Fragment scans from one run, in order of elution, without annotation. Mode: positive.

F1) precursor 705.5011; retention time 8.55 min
579.3488,100.00
705.4917,95.17
453.2169,78.56
352.3551,64.16
563.4996,60.40
580.3561,58.50
327.0740,42.43
364.3551,37.77
270.2774,26.56
353.3579,25.71
564.5026,24.67
365.3589,21.91
454.2108,17.37
184.0752,15.41
199.9681,13.85
565.5077,13.68
581.3635,13.68
338.3539,11.56
328.1004,10.87
702.4615,10.18
328.0748,9.43
350.1768,9.26
117.0784,8.69
252.2302,8.57
109.0548,8.17
393.3185,7.82
702.5206,7.36
340.3753,7.19
149.0281,6.61
455.2280,6.44
127.1503,6.27
312.3217,6.21
345.0269,6.21
568.7128,5.92
541.3197,5.81
288.9908,5.75

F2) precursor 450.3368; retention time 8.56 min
450.3346,100.00
368.2565,24.02
369.2601,8.69
167.9920,5.68
448.3961,4.31
262.1475,3.92
312.1885,3.06
281.2891,3.01
396.1420,2.76
234.1162,2.45
199.1188,2.35
353.3631,2.13
133.0995,1.93
191.1509,1.93
304.1578,1.93
125.1333,1.91
370.2556,1.88
263.1365,1.86
368.3704,1.81
118.9983,1.79
338.3391,1.76
353.1793,1.76
287.1359,1.74
153.0528,1.71
448.4896,1.71
434.3183,1.69
206.1105,1.66
448.3171,1.64
168.9938,1.61
134.0931,1.59
188.1169,1.59
369.1966,1.59
370.1378,1.59
136.0190,1.54
153.0374,1.54
367.2222,1.54

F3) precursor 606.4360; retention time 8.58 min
295.2065,100.00
276.1594,95.75
606.4431,54.79
258.1512,54.30
322.1664,47.07
434.2846,38.16
217.1219,29.83
364.1779,28.86
235.1364,25.07
336.1798,23.23
149.0970,20.15
356.1176,17.24
448.3100,16.15
435.2967,14.00
277.1583,13.23
365.1795,12.23
323.2583,11.85
604.4448,11.85
189.1271,11.46
443.2942,11.46
245.1196,11.15
204.0895,10.54
190.1264,10.31
191.1410,10.31
554.2142,10.23
209.1123,10.08
296.2000,10.00
316.0754,10.00
464.3242,9.77
603.4005,9.46
496.2953,9.16
294.1705,8.39
281.1537,8.31
361.1980,8.31
136.0414,8.15
207.0023,8.07

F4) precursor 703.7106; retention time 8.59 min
579.3605,100.00
453.2180,83.06
352.3586,64.99
327.0794,45.46
563.5022,41.16
580.3638,29.57
364.3577,28.47
564.5046,25.54
454.2231,24.32
184.0770,22.36
328.0840,19.79
270.2759,17.53
167.9949,16.25
701.4285,14.78
168.0098,12.16
353.3625,11.49
603.5269,11.12
338.3403,10.38
365.3571,9.65
97.1048,8.43
135.1206,7.57
338.2665,6.90
357.2209,6.90
354.3676,6.72
367.6818,6.60
350.3390,6.35
701.4749,6.35
283.1235,6.11
118.0701,6.05
340.3597,6.05
256.2769,5.99
131.0860,5.93
209.1925,5.87
294.3012,5.87
199.1327,5.68
425.2903,5.68

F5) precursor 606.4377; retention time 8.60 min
276.1602,100.00
258.1476,56.54
322.1633,49.98
606.4332,34.91
434.2927,29.13
336.1839,27.95
295.2040,22.72
435.2919,19.96
217.1248,15.06
189.1266,14.95
277.1633,12.30
235.1353,12.26
304.1469,11.85
364.1768,11.30
323.1673,9.75
245.1122,9.25
382.1839,8.56
603.4059,7.56
266.1049,7.50
294.1670,6.85
168.9997,6.45
259.1527,6.35
234.1467,6.20
101.0700,6.10
589.4144,6.10
216.1426,6.05
356.1052,6.05
436.3084,5.95
278.1672,5.90
261.1852,5.80
258.2317,5.65
295.1540,5.65
464.3091,5.65
117.0688,5.60
182.1046,5.60
181.1094,5.50

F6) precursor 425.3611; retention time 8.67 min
425.3598,100.00
316.0845,17.42
167.9937,9.14
370.2489,6.48
191.1425,5.82
372.1487,5.62
121.1140,5.54
138.1218,4.51
199.0418,4.10
136.1184,3.94
149.0898,3.85
135.1138,3.57
260.1622,3.52
260.0233,3.45
423.3842,3.40
135.0844,3.36
155.0126,3.32
210.1616,3.32
301.2901,3.32
223.1503,3.28
114.1296,3.24
142.0311,3.24
206.0022,3.24
423.2896,2.87
423.1898,2.83
230.9825,2.79
221.1845,2.75
337.3282,2.75
423.2169,2.71
95.0853,2.67
273.2593,2.67
277.2143,2.67
312.3729,2.54
137.1269,2.50
239.1249,2.46
365.3243,2.38

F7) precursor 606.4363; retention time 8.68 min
322.1681,100.00
276.1632,42.65
434.2941,20.79
606.4297,14.94
304.1612,14.73
217.1316,8.76
547.4185,8.54
323.1688,7.50
258.1491,7.01
277.1662,5.72
262.1470,5.36
546.4199,5.32
305.1584,5.27
216.1418,5.25
259.1547,4.82
388.2851,4.75
416.2750,4.37
435.2925,4.28
192.0724,4.26
133.1026,4.21
135.0844,3.67
280.1558,3.42
235.1370,3.31
232.1811,3.20
295.2079,3.04
234.1552,3.02
295.1832,2.86
215.1855,2.79
207.1338,2.64
322.1164,2.61
604.4084,2.55
322.2336,2.43
137.0952,2.41
244.1362,2.34
250.1804,2.34
257.2352,2.30

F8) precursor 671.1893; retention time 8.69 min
504.2043,100.00
505.1999,24.88
191.1434,21.79
167.9944,21.24
330.1042,12.33
506.2186,12.21
575.5091,11.61
147.0698,10.72
498.3505,9.75
225.0949,8.45
225.0390,8.32
355.0773,8.32
109.1016,7.18
448.1436,7.05
210.0736,6.54
281.0609,5.95
168.9958,5.74
175.1140,5.58
356.1066,5.45
226.0433,5.40
192.1493,5.19
362.3388,4.94
193.0751,4.86
151.0383,4.64
669.4072,4.60
382.2296,4.56
150.0453,4.48
313.2737,4.48
508.4679,4.48
453.3246,4.43
142.0811,4.39
296.2263,4.39
195.1123,4.35
333.1898,4.31
145.0863,4.22
163.1493,4.18

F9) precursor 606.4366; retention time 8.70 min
322.1674,100.00
276.1630,32.57
304.1528,29.96
323.1724,23.88
546.4292,16.28
434.2867,15.86
258.1452,13.77
217.1259,12.01
176.1132,8.73
305.1566,8.36
263.1323,8.07
280.1640,7.07
236.2156,6.93
189.1337,6.84
277.1860,6.03
278.1808,5.88
134.0607,5.65
216.1374,5.41
245.1259,5.36
177.1658,5.32
606.4385,5.32
190.1328,5.08
147.1106,4.98
269.2482,4.89
388.2873,4.79
223.0969,4.65
247.2247,4.65
435.3008,4.51
539.2946,4.46
279.8893,4.41
379.3718,4.41
174.0953,4.32
201.0507,4.32
309.2803,4.27
175.1517,4.22
184.1164,4.22

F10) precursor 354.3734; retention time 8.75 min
354.3699,100.00
284.2926,43.16
285.2963,6.92
270.2764,6.65
102.0902,2.33
158.1552,1.78
352.3504,1.46
144.1395,1.44
199.9669,1.29
116.1051,1.22
271.2803,1.06
111.0790,0.67
286.2894,0.57

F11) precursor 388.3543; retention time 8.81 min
304.1733,100.00
386.2468,60.55
305.1756,20.78
388.3569,18.15
306.1678,10.45
304.1334,6.54
307.1869,2.85
111.1168,2.72
185.1357,2.72
122.0360,2.62
349.2077,2.13
386.3717,2.13
121.0143,2.10
211.1142,1.97
169.0970,1.74
343.1964,1.50
302.2453,1.32
305.1036,1.17
306.3500,1.04

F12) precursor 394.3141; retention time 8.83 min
137.0432,100.00
153.0398,17.27
167.9966,16.19
135.0262,15.65
103.0555,13.23
111.1146,10.68
123.0303,9.55
138.0424,8.91
137.0839,8.81
139.0341,7.78
310.2287,7.14
154.0427,6.35
136.0286,6.15
312.3274,5.91
168.0567,5.51
392.4006,4.58
145.1037,4.53
155.0269,4.33
189.1640,4.33
179.1062,4.23
211.1673,4.03
170.9909,3.89
138.1019,3.84
109.0020,3.69
392.2895,3.64
149.0251,3.54
340.3252,3.49
267.1901,3.20
392.3247,3.10
310.1870,2.95
392.2138,2.80
163.1235,2.51
97.0144,2.31
224.9765,2.31
384.3295,2.26
97.1039,2.17

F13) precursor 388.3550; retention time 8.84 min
304.1740,100.00
386.2498,52.98
305.1753,17.61
167.9943,15.39
95.0844,10.44
166.9787,7.80
388.3560,7.68
306.1683,7.39
203.9583,4.34
123.1195,4.14
110.0190,3.72
137.1318,3.49
109.1004,3.43
231.9399,3.05
228.1023,2.96
283.1536,2.90
156.1371,2.78
233.9352,2.70
151.1521,2.67
362.3719,2.55
119.0356,2.49
130.1552,2.29
269.2671,2.29
288.1352,2.14
128.1432,2.05
305.1183,2.05
223.0575,1.96
386.3729,1.96
215.0771,1.93
221.1882,1.93
260.2397,1.93
198.9603,1.73
157.0996,1.70
217.1928,1.70
96.0889,1.64
284.1567,1.64

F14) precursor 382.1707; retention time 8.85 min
199.9673,100.00
165.9798,22.89
166.9879,17.32
201.9632,11.20
200.9713,7.57
167.9762,3.67

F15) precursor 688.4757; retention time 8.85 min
688.4700,100.00
628.4501,17.36
686.4648,12.54
576.3499,11.72
308.1516,5.58
516.3262,4.47
577.3544,4.01
280.1510,3.90
309.1533,3.55
216.0979,3.44
319.2287,3.44
630.4557,3.36
572.3780,3.33
288.1148,3.30
671.3740,3.27
517.3370,3.25
266.0685,3.11
629.4509,3.11
420.2756,3.06
318.2314,3.00
272.1265,2.95
216.1737,2.90
476.1905,2.90
549.4710,2.84
244.1224,2.79
284.2921,2.76
479.0811,2.65
685.3950,2.63
685.4938,2.60
321.2425,2.57
160.1221,2.55
262.1514,2.55
551.5026,2.55
277.0735,2.52
389.1831,2.52
626.4949,2.52

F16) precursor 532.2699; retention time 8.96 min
532.2648,100.00
476.2153,57.67
167.9965,55.81
316.0815,55.22
239.1439,43.43
197.0971,35.96
362.3322,23.83
477.2059,18.59
100.1336,17.82
105.0744,17.15
149.1298,17.15
327.2019,16.26
260.0271,15.04
291.2386,14.48
251.0369,14.03
471.8225,14.03
295.2139,12.81
317.0858,12.70
137.1297,12.47
190.1751,11.47
197.1375,11.25
236.2060,11.25
477.2478,11.25
255.2100,11.13
177.1666,10.69
203.1777,10.69
344.3283,10.47
184.1419,10.36
159.1186,10.02
161.0896,10.02
99.0808,9.80
210.1670,9.80
529.2856,9.80
261.2221,9.47
314.3052,9.47
113.0442,9.24

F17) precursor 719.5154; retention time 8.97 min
719.5230,100.00
593.3759,65.04
453.2174,62.35
327.0779,48.46
579.3660,24.54
454.2196,21.17
594.3724,21.09
467.2460,20.56
187.0776,15.11
580.3578,14.88
467.2114,14.34
391.1993,13.42
247.2473,11.88
517.3469,9.59
400.2598,9.36
354.3764,9.12
597.3611,9.12
179.0941,8.82
399.2614,8.74
439.2383,8.51
595.3889,8.13
133.0844,8.05
159.0460,7.90
717.4721,7.67
439.2077,7.59
137.0200,7.51
468.2275,7.51
322.2502,7.44
659.4642,7.29
576.4982,7.13
225.0798,6.98
311.2119,6.90
475.2998,6.90
192.9607,6.60
289.0820,6.60
717.5501,6.60

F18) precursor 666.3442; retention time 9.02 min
351.2638,100.00
666.3370,55.52
352.2715,29.49
356.1105,17.48
610.2744,10.00
273.2192,9.61
307.1650,8.86
239.1379,8.59
499.3631,7.81
189.1256,7.10
260.1243,6.73
191.1382,5.68
499.3364,5.50
500.3614,5.50
248.2037,5.44
352.2335,5.28
611.2719,5.28
145.1045,5.13
316.0775,5.07
622.0215,4.79
357.1061,4.72
217.1592,4.14
168.9985,3.86
247.2077,3.86
279.1803,3.70
444.3046,3.70
337.2114,3.64
104.9947,3.52
236.1567,3.49
300.0497,3.49
618.5602,3.49
295.2191,3.46
189.1494,3.37
265.1724,3.37
363.2210,3.34
462.1597,3.31

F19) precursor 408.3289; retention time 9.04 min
137.0428,100.00
135.0292,46.31
111.1209,22.09
284.2918,17.46
109.1150,16.63
153.0388,16.03
123.1161,14.61
163.1510,13.78
406.2284,13.78
109.0972,13.06
138.0495,12.94
332.3406,12.94
105.0813,12.23
339.2724,10.93
289.1487,10.81
187.1438,10.69
123.1297,10.57
110.1068,10.21
207.0798,10.21
215.1406,10.21
260.2444,9.62
137.1081,9.14
165.0177,9.14
175.0950,9.03
210.1269,8.67
226.1322,8.67
126.1380,8.55
157.1035,8.55
159.1212,8.55
326.3738,8.55
359.3886,8.44
168.0028,8.20
336.2417,8.07
377.3091,8.07
104.0621,7.84
135.1152,7.84

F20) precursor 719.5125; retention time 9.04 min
719.5108,100.00
453.2168,37.57
327.0804,33.79
579.3665,29.10
593.3749,25.85
467.2397,24.58
594.3818,19.02
400.2754,13.45
399.2639,11.46
468.2343,11.46
454.2346,10.93
575.5114,10.34
453.1772,10.07
384.3379,9.88
147.1259,9.28
328.0780,9.21
716.5190,9.14
109.1070,8.75
416.3327,8.75
121.1050,8.42
352.3611,7.75
318.1347,7.68
143.0909,7.62
256.2621,7.35
313.2740,7.35
354.3687,7.35
195.1225,7.16
105.0693,6.89
123.0559,6.89
95.0847,6.63
340.3547,6.49
383.3218,6.43
405.9230,6.36
205.1950,6.29
533.2726,6.29
199.9653,6.10

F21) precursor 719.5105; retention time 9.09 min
453.2180,100.00
593.3748,94.03
467.2349,65.94
327.0766,64.93
579.3655,53.05
557.2918,36.47
594.3798,34.14
328.0738,19.28
99.0860,16.60
583.2920,16.26
661.3403,16.03
436.2983,13.93
479.2297,13.59
285.1692,13.36
431.1484,13.24
405.2295,13.12
157.1261,12.54
454.2170,12.08
558.2797,12.08
359.1140,11.96
125.1347,11.61
283.0890,11.38
132.0833,11.26
100.1097,11.15
193.0991,10.80
468.2266,10.80
215.1842,10.69
222.1420,10.69
352.2867,10.34
133.0838,10.22
458.1836,10.22
527.3881,10.22
169.0663,10.10
403.2015,9.99
135.1140,9.87
388.1930,9.52

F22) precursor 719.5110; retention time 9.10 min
719.5040,100.00
453.2173,32.01
593.3806,30.18
467.2347,18.87
594.3790,17.49
579.3721,15.37
328.0838,14.47
557.2774,11.96
327.0758,11.83
353.0916,8.47
583.2961,8.33
717.4789,8.33
580.3569,8.12
454.2251,7.77
558.2993,6.87
717.4443,6.39
351.2059,5.74
251.0511,5.53
327.0333,5.27
468.2516,5.18
661.3676,5.10
467.1332,4.88
353.2068,4.75
257.2668,4.66
377.1817,4.62
121.0915,4.58
411.2095,4.49
662.3874,4.49
149.0310,4.40
581.3645,4.10
253.1410,4.06
150.1000,4.02
197.0574,4.02
257.0995,4.02
299.0786,4.02
579.4572,4.02

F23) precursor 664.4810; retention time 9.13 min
664.4758,100.00
552.3510,65.23
257.2275,39.18
553.3527,35.99
303.2289,35.28
278.1390,29.66
380.2035,26.39
234.1496,17.18
492.3365,16.36
193.1214,15.89
258.2232,15.36
194.1258,14.37
336.2083,12.44
493.3251,12.38
260.1227,11.91
356.1117,11.91
179.1060,11.21
554.3623,10.63
662.3587,10.34
304.2409,10.16
123.1146,9.64
381.2059,9.29
379.1071,9.05
557.2948,9.00
508.3503,8.88
324.1372,8.70
446.3354,8.59
431.1690,8.36
191.1488,7.95
662.4977,7.95
558.2763,7.59
217.1057,7.48
109.1001,7.30
548.3741,7.18
396.2422,7.07
107.0481,7.01

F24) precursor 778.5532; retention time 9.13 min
719.5142,100.00
720.5144,37.04
593.3682,31.27
453.2195,25.15
594.3794,14.32
579.3718,13.98
721.5215,13.39
170.9710,9.88
327.0835,8.64
454.2408,7.78
181.0441,7.40
454.2069,5.20
278.1523,5.02
430.2585,5.02
403.2456,4.82
499.0816,4.61
467.2378,4.58
498.1468,4.44
593.5044,4.40
580.3587,4.23
595.3826,4.20
266.9169,4.13
775.8303,4.13
505.2804,3.96
177.1077,3.92
718.5012,3.92
741.4849,3.92
342.9726,3.78
257.1589,3.75
167.9922,3.51
718.5458,3.44
195.1101,3.41
139.1271,3.30
465.2004,3.23
177.0550,3.16
155.0344,3.13

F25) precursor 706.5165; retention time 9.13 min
706.5261,100.00
579.3560,82.96
453.2167,64.11
327.0822,57.13
431.1423,37.87
377.1961,32.86
128.0347,32.06
157.1203,31.86
595.4129,31.05
125.0767,29.47
594.4119,29.25
438.2856,27.66
353.0921,27.25
550.4077,26.86
454.2160,25.85
479.2377,25.66
135.1243,25.44
124.0884,24.45
564.5085,24.45
388.2628,23.85
163.0333,23.65
563.4910,23.05
110.0731,22.85
286.2579,22.64
583.3075,21.64
323.1463,21.24
392.2829,21.04
371.2383,20.84
455.2310,20.64
123.1113,20.24
358.3115,20.04
480.2458,19.84
578.4714,19.84
429.2845,19.64
328.1223,19.43
169.1004,19.24

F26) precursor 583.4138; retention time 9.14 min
173.1334,100.00
174.1390,15.15
558.0237,13.11
185.1360,12.05
255.2109,8.41
203.1432,3.52
131.0831,3.33
199.1469,3.04
393.9711,2.75
147.1164,2.59
475.9894,2.54
246.9804,2.33
143.0856,2.24
345.9659,2.18
159.1195,2.07
241.1637,2.07
270.1237,2.07
503.0542,2.06
259.1743,2.00
107.0468,1.88
127.1465,1.83
144.8322,1.80
301.2116,1.78
184.0679,1.76
327.2881,1.76
173.1996,1.74
165.0973,1.68
160.1217,1.66
459.3051,1.66
123.0294,1.64
167.1407,1.64
413.9680,1.62
98.0936,1.59
297.2571,1.57
191.1765,1.55
281.2662,1.55

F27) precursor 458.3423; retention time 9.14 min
220.1134,100.00
375.2468,21.55
167.9969,19.87
221.1184,16.54
171.0159,9.94
161.1287,9.11
112.1127,8.20
145.1100,7.97
286.1193,7.67
336.2469,7.06
387.1296,6.98
205.0938,6.90
112.0756,6.75
171.0810,6.75
438.3964,6.75
221.1474,6.37
456.4729,6.22
210.1344,6.07
189.0855,5.69
244.0250,5.69
256.2063,5.54
222.1222,5.46
249.9874,5.31
455.4431,5.31
172.0791,5.23
187.1537,5.23
338.3502,5.08
412.2011,5.08
291.1917,5.01
165.0869,4.70
455.3928,4.70
95.0811,4.63
191.0650,4.63
201.1267,4.63
312.3222,4.48
455.2792,4.40

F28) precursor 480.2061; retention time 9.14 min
480.2051,100.00
310.3150,69.58
167.9992,46.31
226.2157,38.18
169.0009,35.47
282.2721,30.81
169.9894,29.27
197.9507,28.10
100.1123,24.04
478.2997,22.49
253.2632,22.09
127.0602,21.70
159.1225,21.70
313.2397,21.12
133.1031,18.99
175.1085,18.99
107.0845,17.83
198.1937,17.44
203.1763,17.44
215.2125,17.25
229.1277,17.25
276.1866,17.25
149.1316,16.86
245.2234,16.86
153.9771,16.47
433.3308,16.28
110.9690,16.09
121.1046,16.09
135.0803,16.09
155.0901,15.89
269.2125,15.70
478.4446,14.92
313.1982,14.73
315.2840,14.73
254.2451,14.34
309.1663,13.95

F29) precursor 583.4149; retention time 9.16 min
173.1319,100.00
558.0217,62.11
270.1333,23.82
310.3144,15.69
455.9825,13.33
185.1315,13.09
174.1352,12.60
191.1809,11.30
297.2615,11.30
124.1169,10.65
296.2558,9.75
393.9795,9.27
159.1161,9.03
493.9964,8.70
180.0025,8.54
475.9891,8.37
262.2523,8.29
189.1255,7.89
213.1521,7.89
163.0345,7.72
270.9654,7.56
328.3268,7.48
331.2164,7.48
186.1353,7.32
211.1419,7.24
314.0977,6.99
161.0570,6.91
283.1308,6.83
95.0846,6.59
156.0144,6.59
212.9148,6.59
280.2616,6.59
501.3579,6.51
538.0369,6.42
114.0245,6.34
191.1468,6.34

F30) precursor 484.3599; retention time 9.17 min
220.1136,100.00
221.1151,27.98
129.0706,15.62
137.0422,12.12
207.1132,10.21
167.9951,8.33
199.9591,5.98
218.1025,4.82
130.0697,4.76
185.1192,4.73
121.1013,4.70
155.0554,3.98
143.0852,3.51
159.1141,3.51
139.1148,3.35
318.2391,3.32
137.1340,3.23
245.1791,3.16
132.0890,3.01
109.1037,2.97
96.0898,2.91
220.1561,2.91
227.1025,2.88
105.0364,2.82
139.9755,2.82
274.1613,2.82
317.1883,2.82
135.1254,2.79
131.0856,2.60
247.0903,2.60
128.0627,2.54
143.0136,2.47
181.1594,2.47
481.2021,2.47
419.4018,2.38
387.2504,2.25

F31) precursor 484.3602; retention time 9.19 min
220.1158,100.00
207.1198,61.28
137.0388,26.44
129.0703,16.81
107.0897,15.71
96.0794,13.53
231.9490,13.40
135.1270,12.06
150.1074,11.94
105.0741,11.45
406.1650,11.45
198.9633,11.33
482.4605,11.21
167.9934,10.96
199.1645,10.96
199.1518,10.60
139.1168,10.47
117.0729,10.23
161.1318,10.11
208.1282,10.11
223.1195,10.11
310.3215,10.11
213.1203,9.99
226.2256,9.99
116.0784,9.86
481.4595,9.01
221.1186,8.89
353.2752,8.89
402.2887,8.89
481.2075,8.77
245.1297,8.53
185.1198,8.28
197.1361,8.04
222.1165,8.04
313.2246,7.92
206.1010,7.55

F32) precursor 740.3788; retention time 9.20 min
167.9949,100.00
338.0388,12.82
189.0548,12.57
168.9979,10.85
169.9930,10.79
149.1304,5.56
121.1036,5.05
191.1802,4.84
163.1485,4.81
740.3884,4.68
392.2571,4.14
105.0684,3.96
306.0998,3.48
178.1675,3.30
227.1114,3.30
205.1202,3.08
470.2473,3.08
95.0865,2.99
157.1264,2.90
309.2672,2.90
284.1255,2.84
126.0695,2.78
133.0875,2.75
161.1301,2.75
201.0576,2.72
174.1405,2.69
107.0872,2.63
187.1492,2.60
203.0706,2.60
352.0977,2.60
542.4682,2.60
251.1425,2.57
259.1140,2.57
225.0893,2.51
358.0513,2.51
527.3486,2.51

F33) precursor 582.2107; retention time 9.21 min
415.2245,100.00
333.1468,30.22
416.2297,27.61
248.2366,23.51
306.1324,18.44
152.1423,12.60
308.1311,9.33
558.0091,8.50
318.1317,8.44
246.2144,7.94
136.0229,7.33
334.1550,7.05
300.1681,6.41
383.2583,6.24
270.1257,6.21
280.2135,4.60
203.0480,4.40
381.2390,4.40
307.1319,4.21
233.0121,4.18
166.1583,4.07
148.0207,3.90
314.0985,3.85
417.2214,3.73
306.1016,3.59
327.3363,3.59
191.9937,3.54
95.0866,3.45
98.0964,3.43
561.5406,3.15
124.8814,3.09
335.1510,3.09
475.9914,3.09
292.0929,3.01
435.0471,3.01
162.0120,2.98

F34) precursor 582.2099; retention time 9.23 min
415.2202,100.00
558.0112,52.10
416.2191,30.71
306.1383,28.59
248.2406,27.59
173.1317,25.66
272.1418,16.87
503.0564,15.76
249.2409,15.15
333.1498,14.84
301.1718,13.23
234.2242,12.62
163.0435,12.12
169.9831,11.21
113.0685,11.11
182.0091,10.81
382.2590,10.61
109.1034,10.41
280.2556,10.41
198.1510,10.30
330.2458,10.00
190.0362,9.70
423.3556,9.59
295.1062,9.39
175.1522,9.30
206.1227,9.30
316.1261,9.19
415.3189,9.19
231.1819,9.09
257.2261,9.09
282.1083,9.09
393.9789,8.89
165.0887,8.79
232.0853,8.79
304.0873,8.79
311.3045,8.79

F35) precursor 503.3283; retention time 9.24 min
251.0498,100.00
167.9950,54.05
168.9940,15.65
377.1906,11.26
252.0533,9.85
261.2277,7.88
135.1179,6.88
191.1430,6.21
335.2913,5.65
253.0543,5.35
169.0208,5.20
187.1535,5.20
173.1403,5.02
424.3176,4.39
243.2018,4.05
138.0555,4.02
421.2148,3.98
135.0143,3.83
369.2654,3.83
109.1006,3.61
206.1000,3.61
123.1209,3.57
177.1617,3.42
279.2316,3.31
167.1369,3.27
230.1183,3.12
127.1507,3.09
123.0729,3.05
132.0913,3.05
153.1309,3.05
225.0323,3.01
95.0511,2.97
149.1157,2.97
151.1506,2.97
212.1081,2.97
293.2534,2.97

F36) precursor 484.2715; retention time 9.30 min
191.1452,100.00
484.2754,79.15
199.9657,60.25
316.0787,44.58
167.9924,33.50
428.2143,26.98
207.1203,20.34
192.1470,20.20
129.0689,20.08
142.1262,19.17
429.2181,17.74
163.1178,14.09
165.9821,13.68
368.3979,13.68
137.0342,13.04
482.3393,12.78
261.0281,12.65
410.2142,12.65
149.0975,12.13
260.0222,11.47
416.4446,11.08
244.2304,10.82
327.1356,10.82
146.0915,10.30
369.3926,10.17
121.0911,9.91
227.2160,9.78
301.1574,9.78
181.0933,9.52
394.4004,9.52
400.2515,9.52
411.2163,9.52
195.1125,9.26
482.4655,9.26
208.0268,8.87
269.2207,8.87

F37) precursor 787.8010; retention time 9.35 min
394.4040,100.00
395.4111,33.72
184.0739,16.35
167.9973,3.83
178.1276,3.25
396.4130,3.05
369.3890,2.76
120.0825,2.67
117.0737,2.47
192.0818,2.40
451.1674,2.38
689.3186,2.24
323.2491,2.22
420.4140,2.04
784.4833,2.04
228.1722,1.99
332.2991,1.97
118.1219,1.95
174.0427,1.95
288.1733,1.95
785.5695,1.95
365.1398,1.91
116.1075,1.88
244.1256,1.88
171.1502,1.84
270.2711,1.84
471.4400,1.82
731.4020,1.79
563.3508,1.73
470.3704,1.70
498.4370,1.68
526.5007,1.68
784.1245,1.68
273.1950,1.66
396.3759,1.66
184.1046,1.64

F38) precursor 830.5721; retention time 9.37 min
830.5808,100.00
828.5883,11.77
770.5547,8.97
334.1695,6.30
203.1816,6.23
346.2635,6.13
311.2928,6.06
306.1642,5.99
768.5422,5.57
771.5540,5.53
771.5782,5.36
765.0111,5.22
288.1634,4.73
190.1243,4.20
111.0684,4.03
331.1614,4.03
718.4401,3.99
260.0286,3.85
693.5223,3.85
393.1404,3.64
147.1189,3.61
184.0726,3.54
658.4183,3.50
149.1299,3.47
270.1242,3.47
276.1641,3.47
772.5674,3.47
594.3615,3.40
335.2041,3.29
295.1467,3.22
162.1243,3.19
711.5417,3.19
189.1372,3.15
245.1820,3.12
141.0786,2.91
795.5157,2.91

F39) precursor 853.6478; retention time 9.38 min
334.1651,100.00
346.2599,45.97
352.1773,34.94
347.2599,30.91
853.6514,24.93
117.0906,24.13
242.1529,15.06
348.2511,13.65
332.1506,10.41
167.9902,10.17
346.1981,9.78
151.1506,9.62
353.1834,9.62
336.2575,9.47
272.1562,9.31
138.0979,9.23
464.3120,9.15
100.0802,8.91
385.1601,8.91
159.0815,8.83
217.1085,8.67
314.1362,8.67
174.1318,8.44
354.1886,8.44
165.1201,8.36
136.0207,8.28
202.1607,8.20
137.1063,8.12
288.1598,8.12
335.1657,7.81
336.1426,7.73
95.0792,7.65
333.0917,7.65
150.0990,7.50
316.1563,7.42
519.3438,7.42

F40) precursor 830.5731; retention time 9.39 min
830.5663,100.00
828.5457,12.93
334.1644,12.23
770.5640,11.35
771.5620,8.19
394.4036,6.61
352.1879,6.03
827.5971,5.86
718.4366,5.74
752.5598,5.11
719.5267,4.91
388.2690,4.61
309.2770,4.45
661.4706,4.37
207.1719,4.32
719.4584,4.28
226.1165,4.24
272.1920,4.24
288.1586,4.16
187.0719,4.12
298.1385,4.07
100.0768,3.99
122.1022,3.95
682.5023,3.82
127.1569,3.74
306.1732,3.74
704.4971,3.66
222.1155,3.62
294.2175,3.62
175.1590,3.58
328.2023,3.58
129.1044,3.49
437.3354,3.45
608.2850,3.45
706.4875,3.45
715.4300,3.45

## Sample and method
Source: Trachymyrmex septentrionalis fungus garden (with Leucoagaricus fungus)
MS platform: maXis
Sample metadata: health: healthy; setting: North Carolina (colony collection site); latitude and longitude as deposited: 34.68 N, 78.60 W; extract: dichloromethane-methanol 2:1; material: fungus garden; method: UPLC C18 reversed phase, maXis Q-TOF, ESI positive
Title: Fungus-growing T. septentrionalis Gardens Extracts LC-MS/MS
